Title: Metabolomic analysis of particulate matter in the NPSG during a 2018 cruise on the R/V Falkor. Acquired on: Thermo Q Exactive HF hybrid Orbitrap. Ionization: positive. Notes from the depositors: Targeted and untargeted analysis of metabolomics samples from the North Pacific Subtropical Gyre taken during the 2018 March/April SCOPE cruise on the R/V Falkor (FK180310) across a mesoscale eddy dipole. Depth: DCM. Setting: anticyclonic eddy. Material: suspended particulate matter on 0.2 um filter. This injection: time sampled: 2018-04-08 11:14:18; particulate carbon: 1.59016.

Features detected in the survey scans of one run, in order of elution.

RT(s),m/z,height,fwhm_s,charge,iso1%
250,122.071,4.5e4,6,-,-
251,168.088,9.5e4,18,-,-
251,256.155,4.8e4,7,-,-
251,354.099,4.7e4,11,-,-
251,234.170,4.3e4,16,-,-
252,158.118,1.2e5,41,-,-
252,220.118,5.8e4,5,-,-
252,222.149,5.2e4,8,-,-
252,267.122,5.2e4,11,-,-
252,372.238,4.9e4,5,-,-
252,232.118,4.8e4,9,-,-
253,137.046,2.5e5,22,-,-
253,284.150,5.7e4,28,-,-
253,126.092,4.4e4,10,-,-
254,291.200,5.6e4,5,-,-
254,400.993,5.0e4,16,-,-
254,243.207,4.9e4,16,-,-
254,492.281,7.0e4,14,-,-
254,147.984,6.0e4,11,-,-
254,146.118,6.0e4,16,-,-
254,259.118,5.8e4,37,-,-
254,96.089,4.8e4,5,-,-
256,106.066,5.9e4,12,-,-
257,289.165,5.5e4,19,-,-
257,316.248,5.3e4,6,-,-
257,141.054,5.2e4,45,-,-
257,173.081,5.2e4,6,-,-
257,127.112,4.9e4,13,-,-
258,214.107,5.2e4,5,-,-
258,166.144,5.2e4,7,-,-
258,147.081,5.0e4,7,-,-
258,237.911,5.0e4,7,-,-
259,94.066,1.6e5,29,-,-
259,151.112,1.5e5,459,-,-
260,166.098,8.6e4,465,-,-
261,226.108,6.8e4,68,-,-
261,172.116,6.0e4,16,-,-
261,184.105,5.9e4,75,-,-
261,315.301,5.6e4,10,-,-
262,199.111,1.4e5,13,-,-
